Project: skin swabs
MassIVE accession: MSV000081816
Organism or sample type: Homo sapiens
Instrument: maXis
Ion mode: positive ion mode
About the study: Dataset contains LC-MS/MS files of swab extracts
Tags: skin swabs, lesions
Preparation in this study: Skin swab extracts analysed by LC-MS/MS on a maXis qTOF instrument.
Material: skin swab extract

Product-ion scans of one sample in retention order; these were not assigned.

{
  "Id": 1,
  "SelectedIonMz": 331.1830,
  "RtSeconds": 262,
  "peakList": [[203.1038, 100], [204.1103, 24], [313.1806, 24], [145.0603, 19], [185.1303, 15], [165.1015, 13], [315.2028, 12], [123.0815, 11], [104.0681, 11], [253.1427, 11], [207.1416, 11], [329.1750, 10], [83.0840, 10], [228.1448, 10], [189.0380, 10], [191.1069, 10], [273.1440, 9], [254.2756, 9], [288.9799, 9], [227.1433, 9], [171.0821, 9], [225.1576, 9], [261.1083, 9], [287.2003, 9], [183.1149, 8], [269.1500, 8], [165.0757, 8], [230.0493, 8]]
}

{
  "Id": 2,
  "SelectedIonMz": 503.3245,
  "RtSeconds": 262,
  "peakList": [[500.3262, 100], [486.1491, 76], [228.1210, 73], [214.9141, 65], [117.0901, 62], [140.0646, 62], [191.1251, 60], [479.2545, 59], [281.1083, 58], [102.0653, 57], [177.1081, 52], [465.1479, 52], [261.1395, 49], [416.1726, 49], [329.1552, 47], [371.2197, 45], [175.1388, 42], [247.0875, 42], [291.1773, 42], [291.0572, 41], [361.1749, 41], [134.0876, 40], [437.3132, 40], [103.0739, 40], [357.2494, 38], [267.1738, 38], [406.9774, 38], [193.0545, 37]]
}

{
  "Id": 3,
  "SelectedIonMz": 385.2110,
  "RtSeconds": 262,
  "peakList": [[257.1945, 100], [196.1616, 72], [332.0564, 65], [268.1611, 62], [309.2048, 62], [338.1952, 57], [321.2134, 54], [231.1728, 52], [258.0867, 48], [221.1190, 45], [339.1667, 43], [311.8180, 42], [311.1893, 36], [367.2764, 33], [341.1227, 32], [294.1240, 28], [347.0318, 19], [322.0086, 15], [335.1888, 11]]
}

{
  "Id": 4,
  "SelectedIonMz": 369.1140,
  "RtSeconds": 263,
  "peakList": [[259.1179, 100], [287.1978, 62], [305.0644, 57], [303.1880, 50], [244.1066, 46], [367.2375, 41], [286.1423, 41], [326.0197, 39], [151.0740, 36], [333.2064, 36], [172.0838, 33], [199.0960, 33], [335.1852, 31], [267.1761, 30], [217.1518, 28], [353.1923, 27], [213.1077, 27], [259.0870, 26], [323.0746, 26], [253.1968, 25], [297.1833, 23], [351.1871, 23], [120.0850, 22], [229.0719, 21], [226.1017, 21], [177.1205, 20], [349.1630, 20], [332.1862, 13]]
}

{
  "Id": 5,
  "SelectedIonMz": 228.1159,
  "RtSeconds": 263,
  "peakList": [[228.1189, 100], [111.1193, 10], [193.1558, 9], [211.1651, 7], [175.1465, 3]]
}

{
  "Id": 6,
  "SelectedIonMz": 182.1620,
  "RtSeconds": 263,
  "peakList": [[141.9585, 100], [139.0359, 98], [142.9641, 25], [159.9714, 20], [139.9640, 19], [152.9518, 13], [155.9717, 12], [148.9724, 11], [140.0465, 11], [177.9811, 10], [127.9839, 4]]
}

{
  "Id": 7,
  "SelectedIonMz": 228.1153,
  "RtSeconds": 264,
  "peakList": [[146.9325, 100], [109.0988, 69]]
}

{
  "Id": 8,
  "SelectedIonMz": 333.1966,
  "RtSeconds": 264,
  "peakList": [[303.1993, 100], [331.1938, 47], [315.2306, 44], [264.1654, 34], [180.1348, 33], [265.0201, 32], [175.1122, 32], [149.0586, 31], [270.1950, 31], [259.1220, 30], [213.1286, 29], [133.1057, 28], [81.0678, 28], [197.1353, 27], [303.1633, 27], [171.1133, 27], [149.1068, 26], [221.1360, 24], [173.0759, 24], [185.1215, 24], [162.1318, 23], [269.1960, 23], [331.2667, 22], [251.1802, 22], [271.2091, 21], [222.1403, 21], [281.1788, 21], [266.8602, 20]]
}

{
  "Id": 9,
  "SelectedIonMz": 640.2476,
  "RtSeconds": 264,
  "peakList": [[623.2294, 100], [637.4128, 86], [386.1010, 82], [385.0887, 61], [131.0710, 58], [177.1111, 57], [193.0467, 50], [638.4114, 46], [573.9915, 44], [89.0587, 41], [638.3568, 39], [504.2741, 33], [113.0358, 32], [278.8902, 31], [178.1152, 31], [429.1212, 27], [453.2563, 27], [331.0941, 27], [166.0855, 26], [601.9899, 26], [618.1891, 25], [621.2676, 25], [212.0577, 24], [287.1335, 24], [195.1152, 23], [341.0546, 23], [637.3309, 23], [326.9907, 22]]
}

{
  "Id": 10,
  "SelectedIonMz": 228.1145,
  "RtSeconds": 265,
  "peakList": [[173.1324, 100], [84.0878, 92], [81.0731, 70], [211.1662, 66], [191.1067, 63], [175.1459, 62], [193.1572, 53], [195.1376, 44]]
}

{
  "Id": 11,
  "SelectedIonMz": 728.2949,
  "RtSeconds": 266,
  "peakList": [[385.0926, 100], [725.4713, 59], [193.0486, 29], [429.1191, 29], [726.4799, 26], [712.2935, 25], [387.0941, 23], [386.0977, 20], [341.0599, 20], [430.1252, 18], [380.0910, 17], [359.0692, 16], [276.1716, 15], [403.1610, 15], [653.0905, 14], [119.0669, 13], [725.4062, 13], [550.3005, 13], [275.1256, 13], [388.0930, 12], [517.1813, 12], [337.1429, 12], [396.2215, 12], [583.1494, 12], [651.6022, 12], [133.0933, 12], [555.2913, 11], [353.2150, 11]]
}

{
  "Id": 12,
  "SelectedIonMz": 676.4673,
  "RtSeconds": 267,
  "peakList": [[177.1126, 100], [102.0625, 89], [499.2409, 87], [297.1489, 74], [674.4025, 70], [101.0713, 69], [659.4620, 63], [351.0995, 60], [294.2139, 57], [192.0708, 55], [189.1126, 54], [175.1059, 54], [205.1424, 53], [263.1856, 53], [673.7861, 53], [200.1397, 52], [103.0729, 52], [377.8852, 49], [410.1059, 48], [464.2671, 47], [287.1594, 46], [383.1896, 46], [233.0487, 46], [514.3254, 44], [133.0840, 44], [310.1786, 43], [459.2699, 42], [470.2808, 41]]
}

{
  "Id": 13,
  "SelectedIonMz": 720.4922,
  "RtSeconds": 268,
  "peakList": [[703.4914, 100], [193.0833, 82], [191.1310, 71], [87.0778, 62], [219.1213, 62], [463.2370, 62], [251.1765, 60], [367.9858, 58], [654.9642, 58], [205.1494, 57], [702.4054, 57], [321.2168, 53], [414.1520, 51], [718.7601, 48], [231.1319, 48], [599.3043, 44], [515.0681, 44], [115.0747, 42], [406.2146, 42], [383.1275, 41], [705.4804, 41], [311.2051, 40], [459.1589, 39], [289.2132, 38], [355.1906, 38], [175.0952, 37], [332.1817, 37], [336.1749, 37]]
}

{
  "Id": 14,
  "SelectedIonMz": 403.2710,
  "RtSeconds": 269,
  "peakList": [[270.2425, 100], [226.2157, 55], [271.2443, 17], [227.2175, 8], [284.2197, 4]]
}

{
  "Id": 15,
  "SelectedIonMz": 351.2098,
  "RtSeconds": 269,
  "peakList": [[335.2190, 100], [289.2160, 88], [317.2103, 70], [287.1992, 35], [318.2157, 31], [171.1104, 31], [245.1544, 30], [99.0811, 27], [333.1606, 25], [259.2098, 24], [288.2163, 23], [333.1895, 23], [240.8672, 22], [290.2292, 22], [271.2009, 21], [218.1618, 21], [191.1051, 20], [161.1297, 20], [143.0811, 20], [335.3284, 19], [303.1930, 19], [317.1805, 19], [243.2097, 19], [297.2065, 19], [241.9624, 19], [239.1779, 17], [163.0581, 17], [253.1897, 17]]
}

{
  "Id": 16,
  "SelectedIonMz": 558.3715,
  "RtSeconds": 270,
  "peakList": [[177.1126, 100], [193.0547, 84], [558.3730, 80], [284.1221, 43], [298.1408, 41], [254.1326, 40], [525.0585, 35], [281.1069, 32], [305.1953, 31], [115.0729, 29], [365.2529, 29], [85.0446, 28], [89.0554, 27], [117.0816, 27], [461.1590, 26], [149.0184, 26], [146.0908, 26], [459.2735, 25], [265.1707, 25], [297.9743, 24], [221.1445, 23], [363.0938, 23], [358.1177, 21], [225.1872, 20], [352.2543, 20], [304.8795, 19], [345.1997, 19], [379.1845, 18]]
}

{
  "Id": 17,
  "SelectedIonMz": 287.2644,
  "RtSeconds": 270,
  "peakList": [[226.2158, 100], [287.2686, 89], [270.2427, 14], [227.2181, 13]]
}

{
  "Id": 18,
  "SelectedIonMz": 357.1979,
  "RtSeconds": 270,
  "peakList": [[240.2307, 100], [355.2902, 27], [120.1035, 27], [240.2945, 22], [150.1179, 20], [264.2119, 19], [291.1965, 17], [290.2157, 14], [312.0679, 14], [293.9589, 13], [262.1019, 12], [275.1939, 11]]
}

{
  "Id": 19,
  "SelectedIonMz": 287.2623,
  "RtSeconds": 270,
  "peakList": [[226.2157, 100], [227.2191, 15], [270.2410, 12]]
}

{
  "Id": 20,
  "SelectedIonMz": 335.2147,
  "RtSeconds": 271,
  "peakList": [[261.2227, 100], [271.2050, 91], [243.2112, 80], [289.2126, 63], [317.2145, 56], [253.1953, 55], [299.2080, 54], [159.1138, 49], [187.1095, 35], [290.2132, 34], [277.1373, 33], [165.1335, 33], [319.1850, 33], [307.2263, 32], [293.1604, 32], [318.2032, 30], [247.1661, 27], [207.1410, 26], [165.0649, 25], [107.0473, 25], [308.2250, 24], [95.0777, 23], [209.0832, 23], [219.8639, 23], [272.2596, 23], [261.1791, 22], [159.0947, 22], [233.1559, 22]]
}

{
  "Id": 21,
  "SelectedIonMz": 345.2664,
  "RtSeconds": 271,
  "peakList": [[226.2156, 100], [227.2186, 12]]
}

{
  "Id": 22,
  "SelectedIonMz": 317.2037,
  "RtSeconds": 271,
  "peakList": [[253.2047, 100], [273.2229, 74], [271.2047, 61], [227.1669, 59], [273.2506, 58], [173.0988, 54], [213.1323, 53], [225.1165, 53], [314.2617, 53], [290.0741, 50], [167.1019, 47], [212.0830, 47], [101.0593, 47], [293.0557, 47], [299.1662, 43], [299.1319, 40], [315.1120, 40], [272.2147, 37], [147.1156, 36], [276.2448, 33], [253.1404, 29], [297.2269, 27], [165.1246, 25], [277.1591, 24], [192.8171, 24], [270.8926, 7]]
}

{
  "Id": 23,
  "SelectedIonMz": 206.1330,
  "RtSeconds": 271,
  "peakList": [[170.1190, 100], [76.0770, 56], [165.1343, 44], [171.1204, 42], [149.0207, 42], [188.1148, 36], [187.0242, 26]]
}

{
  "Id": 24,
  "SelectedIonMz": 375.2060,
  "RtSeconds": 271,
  "peakList": [[373.2202, 100], [338.2939, 44], [313.2042, 37], [330.2607, 36], [359.2093, 34], [357.2373, 33], [98.0589, 32], [270.1939, 28], [284.2576, 27], [239.1291, 27], [303.1432, 26], [145.1209, 26], [346.2450, 25], [188.0610, 24], [93.0710, 24], [133.0838, 23], [314.1746, 23], [373.2553, 21], [209.1338, 15], [263.2143, 13], [332.1746, 12], [143.1031, 10]]
}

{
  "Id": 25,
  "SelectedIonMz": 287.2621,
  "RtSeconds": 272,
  "peakList": [[226.2158, 100], [227.2189, 10], [270.2393, 9]]
}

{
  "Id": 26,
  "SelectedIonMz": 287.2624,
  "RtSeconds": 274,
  "peakList": [[226.2161, 100], [227.2211, 51], [270.2453, 28], [228.1158, 25], [88.0652, 19], [154.0749, 19], [247.1670, 17], [183.1108, 15], [123.1158, 15], [185.0083, 14], [111.1146, 13], [113.0967, 12], [271.2332, 11], [229.8937, 8], [274.1044, 7]]
}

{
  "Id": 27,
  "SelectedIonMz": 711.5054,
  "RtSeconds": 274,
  "peakList": [[367.2556, 100], [389.2316, 17], [124.0799, 17], [133.0871, 16], [193.0478, 16], [637.2410, 16], [117.1011, 16], [454.2578, 15], [234.1400, 13], [669.2272, 12], [709.3750, 12], [668.1407, 12], [203.9382, 12], [349.1873, 12], [343.1920, 11], [387.2492, 11], [413.1930, 11], [368.2511, 11], [371.2663, 10], [375.2024, 10], [346.2732, 10], [161.1188, 10], [561.9655, 10], [709.3265, 10], [612.3918, 9], [254.0904, 9], [367.2918, 9], [612.3334, 9]]
}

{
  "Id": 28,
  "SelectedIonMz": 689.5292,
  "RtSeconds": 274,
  "peakList": [[339.1766, 100], [374.1595, 93], [687.8170, 85], [288.2167, 82], [89.0650, 80], [195.9355, 71], [479.2435, 71], [311.1987, 69], [669.4330, 69], [345.2859, 68], [87.0422, 67], [193.0537, 67], [219.1230, 67], [563.9949, 66], [337.2064, 66], [374.0472, 62], [361.1626, 55], [251.1337, 54], [552.7709, 54], [626.8835, 52], [355.2397, 51], [207.0944, 49], [235.0155, 48], [322.2234, 48], [491.2549, 48], [400.1945, 47], [228.1223, 45], [448.3729, 45]]
}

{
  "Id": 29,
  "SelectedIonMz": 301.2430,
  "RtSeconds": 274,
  "peakList": [[226.2150, 100], [266.2469, 73], [284.2652, 28], [212.0590, 15], [135.1108, 15], [240.2225, 13], [95.0850, 12], [236.2343, 11], [266.8097, 10], [179.8414, 10], [266.2971, 10], [285.2073, 10], [179.0951, 9], [226.2522, 9], [299.2806, 9], [170.0999, 8], [267.1365, 4], [172.1065, 4]]
}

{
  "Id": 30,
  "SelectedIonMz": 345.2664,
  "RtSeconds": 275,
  "peakList": [[226.2156, 100], [227.2186, 12]]
}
